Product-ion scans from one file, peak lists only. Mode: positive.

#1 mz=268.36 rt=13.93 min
Ion m/z: 251.079,250.175,249.154,224.084,209.013,204.139,203.000,181.058,164.972,136.081
Intensity: 15.4,13.4,16.8,50.0,28.1,9.6,76.1,10.3,100.0,30.0

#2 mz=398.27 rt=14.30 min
Ion m/z: 381.992,381.112,380.268,379.233,369.410,337.956,337.417,270.186,269.130,264.958
Intensity: 27.6,38.1,100.0,49.7,5.0,5.3,6.0,60.0,12.4,5.3

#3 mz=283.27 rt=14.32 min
Ion m/z: 266.234,265.179,264.147,236.280,218.959,192.092,154.134,152.036,150.096,140.096
Intensity: 32.7,100.0,57.9,12.1,8.6,11.7,73.1,48.2,25.0,22.9

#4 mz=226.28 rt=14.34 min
Ion m/z: 210.080,209.155,208.127,207.100,197.095,184.103,182.091,152.081,98.098,96.085
Intensity: 12.9,100.0,3.6,13.1,4.0,1.9,1.6,12.0,1.5,1.6

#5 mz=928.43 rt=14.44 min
Ion m/z: 911.635,911.028,889.505,870.297,827.045,750.530,749.848,693.671,685.311,521.362
Intensity: 10.3,21.8,9.9,33.9,8.0,45.0,100.0,30.6,8.7,12.6

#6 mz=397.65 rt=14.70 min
Ion m/z: 381.135,380.247,379.204,378.143,368.273,353.316,307.178,265.091,217.167
Intensity: 10.2,100.0,45.9,11.1,3.6,7.9,19.9,5.2,39.6

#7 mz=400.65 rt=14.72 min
Ion m/z: 383.127,382.205,381.228,272.232,271.228,270.213,251.143,250.158,238.190,220.000
Intensity: 24.7,50.0,12.8,83.7,13.5,100.0,37.2,15.6,21.4,4.9

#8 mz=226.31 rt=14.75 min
Ion m/z: 212.228,210.136,209.032,208.087,207.089,197.185,152.080,129.137,98.095
Intensity: 1.5,18.9,100.0,2.9,10.9,3.2,12.6,1.5,5.3

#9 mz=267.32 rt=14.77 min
Ion m/z: 250.103,249.048,248.038,224.067,208.963,203.132,180.912,164.945,136.153,134.041
Intensity: 16.3,15.4,17.9,39.3,32.1,47.9,22.5,100.0,24.7,3.4

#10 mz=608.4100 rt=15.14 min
Ion m/z: 591.453,590.406,589.391,564.420,563.498,533.493,469.322,468.239,467.291
Intensity: 14.4,36.8,100.0,1.4,2.6,1.1,1.0,3.3,13.3

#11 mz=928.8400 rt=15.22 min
Ion m/z: 910.958,910.330,909.454,905.708,749.909,646.677,645.624,644.680,590.640,589.569
Intensity: 23.8,19.4,26.4,16.5,100.0,33.1,65.3,45.0,20.4,46.0

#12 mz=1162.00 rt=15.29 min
Ion m/z: 593.433,592.457,591.447,575.544,574.456,573.351,530.548,452.402,451.350
Intensity: 19.2,100.0,81.3,6.2,23.4,17.3,1.3,2.0,1.0

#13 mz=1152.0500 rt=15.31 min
Ion m/z: 1134.390,1116.427,1115.395,1061.477,1035.404,1034.423,1009.472,1008.463,968.270,769.507
Intensity: 11.0,9.7,16.7,4.8,54.7,100.0,13.9,24.2,7.4,5.0

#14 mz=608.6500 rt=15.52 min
Ion m/z: 591.320,590.334,589.367,565.411,564.326,563.450,478.354,469.348,468.301,467.333
Intensity: 14.1,37.9,100.0,1.2,1.2,1.7,1.2,1.4,2.5,12.4

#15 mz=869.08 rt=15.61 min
Ion m/z: 852.774,851.406,850.435,849.663,825.501,630.336,614.232,600.637,458.681,338.352
Intensity: 7.1,100.0,24.4,25.8,8.6,16.6,6.2,9.6,5.8,52.5

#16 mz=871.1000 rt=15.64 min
Ion m/z: 853.470,852.478,851.444,825.526,630.231,618.149,614.377,533.279,475.530,338.409
Intensity: 84.7,71.0,100.0,24.0,25.7,94.2,9.8,20.8,9.3,51.7

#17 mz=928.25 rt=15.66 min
Ion m/z: 910.371,908.614,896.555,797.598,749.706,725.450,646.737,645.654,589.525,588.552
Intensity: 58.4,62.9,35.2,25.9,37.1,28.0,26.4,75.8,100.0,24.3

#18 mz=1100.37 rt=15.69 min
Ion m/z: 1082.265,1066.551,1040.615,1031.505,988.089,983.721,962.228,956.496,862.617,817.655
Intensity: 20.5,25.1,100.0,19.8,19.6,45.8,20.0,19.9,35.6,19.3

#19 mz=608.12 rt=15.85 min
Ion m/z: 590.370,589.391,588.584,563.506,468.258,467.276
Intensity: 26.9,100.0,5.0,1.5,3.6,13.6

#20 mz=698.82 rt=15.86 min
Ion m/z: 681.475,680.442,655.322,639.242,579.282,578.284,577.192,552.479,551.473,360.324
Intensity: 10.4,19.4,23.5,8.8,19.8,10.2,10.7,18.2,57.7,100.0

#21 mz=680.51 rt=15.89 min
Ion m/z: 663.447,662.455,661.273,653.405,651.545,566.727,551.498,550.587,481.818,455.091
Intensity: 23.3,5.3,6.3,10.7,5.8,5.1,100.0,10.9,4.9,4.8

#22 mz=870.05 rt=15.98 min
Ion m/z: 853.322,852.480,851.428,850.391,551.341,533.461,475.205,419.456,338.267,321.371
Intensity: 4.3,15.5,19.5,14.6,7.4,4.5,20.6,4.0,100.0,5.1

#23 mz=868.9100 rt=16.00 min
Ion m/z: 854.687,851.521,850.963,850.444,826.503,796.327,751.867,722.137,663.225,338.405
Intensity: 11.4,39.8,8.8,64.6,8.7,10.9,12.3,11.1,8.3,100.0

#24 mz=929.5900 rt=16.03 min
Ion m/z: 911.383,910.377,906.105,871.054,796.497,751.045,750.380,749.807,735.891,591.571
Intensity: 35.2,18.5,11.5,20.4,17.7,34.2,50.5,100.0,11.4,15.5

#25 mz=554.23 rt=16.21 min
Ion m/z: 539.204,537.219,536.267,535.262,521.346,505.450,409.283,395.263,367.300,326.231
Intensity: 47.4,37.5,73.3,100.0,26.2,30.8,21.9,20.5,55.3,47.1

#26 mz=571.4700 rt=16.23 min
Ion m/z: 555.327,554.320,553.279,552.310,527.393,486.448,475.314,450.316,442.182,389.188
Intensity: 21.2,74.7,100.0,87.1,33.5,18.8,49.3,16.2,16.1,16.3

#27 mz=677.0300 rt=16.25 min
Ion m/z: 659.413,658.333,657.413,536.556,535.467,339.273,338.312,322.344,321.291,303.360
Intensity: 3.9,2.9,4.6,1.7,12.1,39.7,100.0,2.1,4.6,3.4

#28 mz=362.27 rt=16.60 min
Ion m/z: 345.263,344.077,343.119,326.035,249.152,246.138,241.149,240.180,231.153,214.096
Intensity: 39.6,100.0,81.3,20.6,16.6,35.4,32.5,16.4,21.0,37.5

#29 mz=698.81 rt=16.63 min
Ion m/z: 681.390,680.318,655.415,639.372,637.264,579.328,578.277,577.291,551.518,360.398
Intensity: 23.8,28.1,36.5,21.6,20.4,47.5,22.8,39.9,44.3,100.0

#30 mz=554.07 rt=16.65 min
Ion m/z: 539.219,538.211,537.201,536.246,535.350,534.287,505.246,440.318,367.381,326.207
Intensity: 51.2,69.5,41.5,77.7,100.0,58.0,37.0,34.7,48.7,42.3

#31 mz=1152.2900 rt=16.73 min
Ion m/z: 1135.294,1134.394,1116.440,1115.488,1036.522,1035.447,1034.389,1010.569,1009.534,1008.436
Intensity: 5.1,9.4,11.0,19.8,5.8,45.5,100.0,4.7,10.1,24.5

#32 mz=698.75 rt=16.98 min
Ion m/z: 681.452,680.342,656.347,655.364,579.235,577.288,552.581,551.513,550.511,360.259
Intensity: 5.2,10.0,4.3,12.9,7.0,8.6,12.2,40.1,4.4,100.0

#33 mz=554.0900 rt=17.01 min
Ion m/z: 535.276,534.252,516.308,505.292,498.332,386.169,385.132,368.260,367.241,353.187
Intensity: 28.8,100.0,63.9,13.4,16.3,33.4,18.8,16.1,49.0,16.1

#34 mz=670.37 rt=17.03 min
Ion m/z: 653.487,652.475,651.486,541.370,524.430,523.448,522.398,508.436,507.254,470.266
Intensity: 5.8,15.3,7.3,7.0,27.1,100.0,9.7,3.7,44.5,4.1

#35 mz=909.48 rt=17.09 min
Ion m/z: 892.631,891.319,890.417,878.227,851.228,821.405,793.456,778.546,730.507,566.175
Intensity: 35.4,33.8,100.0,18.2,20.7,15.1,18.3,20.6,17.2,18.3

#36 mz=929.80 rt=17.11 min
Ion m/z: 911.341,910.368,906.068,905.214,879.321,870.490,751.448,750.901,750.033,693.814
Intensity: 14.2,18.5,13.9,17.9,11.1,9.1,9.1,7.6,100.0,15.1

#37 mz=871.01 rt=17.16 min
Ion m/z: 853.441,852.453,851.292,803.311,723.002,533.331,476.327,475.229,411.357,338.412
Intensity: 57.4,43.7,31.2,9.5,8.5,30.9,12.7,11.7,8.7,100.0

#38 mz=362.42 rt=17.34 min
Ion m/z: 345.106,344.123,343.107,281.203,246.214,245.242,241.255,231.093,230.125,214.097
Intensity: 38.9,100.0,75.7,24.1,51.4,27.0,16.4,21.5,17.3,19.0

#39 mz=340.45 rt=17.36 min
Ion m/z: 323.241,322.265,321.178,305.305,304.293,283.320,255.292,241.282,227.228,213.249
Intensity: 19.2,100.0,8.6,6.4,47.8,3.9,3.6,3.7,4.1,6.6

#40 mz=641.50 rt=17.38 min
Ion m/z: 624.180,622.989,622.208,597.319,596.308,520.172,511.350,495.398,454.256,453.069
Intensity: 32.8,100.0,19.7,6.8,4.0,4.1,12.4,5.4,4.6,24.8

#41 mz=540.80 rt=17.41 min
Ion m/z: 523.414,522.315,521.219,509.352,508.296,507.310,424.161,361.269,360.305,353.326
Intensity: 64.1,67.8,68.4,30.2,27.8,100.0,30.0,67.3,82.9,50.0

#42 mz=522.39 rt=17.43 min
Ion m/z: 506.318,505.315,504.287,503.250,478.404,477.455,476.364,475.455,383.405,357.364
Intensity: 11.1,44.6,51.2,100.0,9.6,4.4,6.4,4.4,9.4,4.4

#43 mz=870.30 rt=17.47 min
Ion m/z: 853.317,852.451,851.393,748.496,475.121,418.872,339.232,338.303,321.369,303.240
Intensity: 4.9,11.2,17.9,3.5,17.5,4.6,3.9,100.0,5.4,7.7

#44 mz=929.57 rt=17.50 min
Ion m/z: 911.590,910.638,887.871,836.689,750.724,749.911,748.367,693.625,619.042,591.505
Intensity: 10.4,16.4,8.7,9.8,58.6,53.1,15.1,12.3,10.3,100.0

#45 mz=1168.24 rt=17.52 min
Ion m/z: 1151.498,1150.411,1131.574,1077.560,1052.383,1051.289,1050.337,1026.656,1025.522,1024.431
Intensity: 4.3,12.4,17.1,5.5,16.3,55.4,100.0,3.6,10.7,20.8

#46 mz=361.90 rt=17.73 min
Ion m/z: 344.188,343.098,338.297,332.189,326.104,246.026,245.154,241.232,240.254,214.060
Intensity: 94.2,100.0,18.6,16.4,21.9,46.0,15.7,39.7,21.0,40.1

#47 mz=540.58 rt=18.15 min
Ion m/z: 523.278,522.180,521.280,509.405,508.357,507.480,424.268,361.317,360.383,329.325
Intensity: 73.9,100.0,99.6,25.9,27.6,66.1,33.0,36.4,56.6,33.8

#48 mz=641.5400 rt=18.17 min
Ion m/z: 624.235,623.070,622.359,598.435,597.175,596.514,511.330,495.298,454.198,453.143
Intensity: 33.2,100.0,18.9,7.0,6.8,6.0,9.1,7.5,6.3,25.0

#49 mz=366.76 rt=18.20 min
Ion m/z: 349.274,348.230,306.029,268.124,265.210,264.074,251.211,205.065,204.095,202.974
Intensity: 21.5,23.8,29.7,13.6,8.6,64.2,14.5,16.4,69.1,100.0

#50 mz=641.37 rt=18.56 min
Ion m/z: 624.248,622.942,597.382,596.225,568.246,513.386,512.407,511.395,509.215,453.059
Intensity: 23.0,100.0,3.9,3.9,2.9,2.8,2.4,2.6,2.3,23.4

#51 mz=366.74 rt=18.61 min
Ion m/z: 349.213,348.251,347.086,306.118,268.160,264.166,251.242,205.072,203.970,202.970
Intensity: 6.8,9.0,4.5,2.9,2.9,16.8,3.6,4.2,20.9,100.0

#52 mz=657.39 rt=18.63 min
Ion m/z: 640.419,639.380,638.280,614.242,613.291,596.429,595.324,557.448,556.336,336.181
Intensity: 24.7,69.0,8.7,12.0,27.4,17.3,51.6,28.3,100.0,5.6

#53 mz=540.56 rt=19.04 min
Ion m/z: 523.342,522.262,521.268,509.319,507.364,496.338,426.282,424.363,361.289,360.340
Intensity: 91.0,100.0,99.4,27.7,46.1,26.2,25.0,28.5,36.4,66.6

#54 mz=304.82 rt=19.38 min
Ion m/z: 288.324,287.109,286.124,246.253,245.172,244.173,206.183,178.073,176.038,175.102
Intensity: 16.8,88.6,47.9,6.6,26.9,9.1,24.5,100.0,11.2,9.7

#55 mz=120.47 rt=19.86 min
Ion m/z: 104.052,103.082,101.993,94.091,93.002,91.959,79.058,74.107,59.091
Intensity: 6.3,27.9,39.6,1.3,100.0,3.1,6.0,38.3,1.3

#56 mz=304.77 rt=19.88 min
Ion m/z: 288.212,287.180,286.223,260.195,245.186,244.256,206.172,178.075,176.143,175.220
Intensity: 16.6,100.0,37.8,11.2,23.7,9.2,31.4,84.5,23.4,20.8

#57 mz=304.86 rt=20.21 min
Ion m/z: 288.224,287.154,286.084,273.042,260.125,245.178,244.109,206.186,177.968,176.059
Intensity: 16.5,100.0,56.3,8.4,7.8,32.4,14.9,31.1,94.7,17.2

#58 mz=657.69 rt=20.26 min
Ion m/z: 640.407,639.329,638.286,614.403,613.329,596.464,595.421,557.319,556.309,449.347
Intensity: 29.4,80.1,12.3,10.4,26.4,16.9,45.1,31.2,100.0,6.3

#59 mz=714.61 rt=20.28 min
Ion m/z: 697.399,696.329,695.414,671.392,670.334,653.192,595.246,594.250,593.259,535.229
Intensity: 77.0,100.0,60.5,61.1,68.1,38.3,73.4,30.7,50.5,48.0

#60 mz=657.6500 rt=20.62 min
Ion m/z: 640.265,639.331,638.278,614.342,613.366,596.391,595.277,557.256,556.244,449.344
Intensity: 32.3,80.0,11.4,8.7,30.3,20.8,59.6,27.6,100.0,7.8

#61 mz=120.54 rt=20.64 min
Ion m/z: 105.127,103.050,102.044,93.004,73.994
Intensity: 9.6,18.5,24.5,100.0,15.1

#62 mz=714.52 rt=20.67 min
Ion m/z: 697.359,696.414,695.306,671.449,670.062,669.296,655.397,653.289,595.358,593.142
Intensity: 100.0,42.6,87.6,58.8,49.6,90.6,37.1,31.7,63.8,60.0

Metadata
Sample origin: Streptomyces griseus
Mass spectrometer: LTQ FT
Preparation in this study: Colonies on agar sampled directly by nanoDESI-MS on an LTQ FT instrument.
Material: colony on agar
Time: day 5
Treatment: actinobacterial signaling metabolite (HYM)
Extract: non-polar
Method: nanoDESI-MS, LTQ FT
Data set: Streptomyces griseus vs. bacterial signaling metabolite
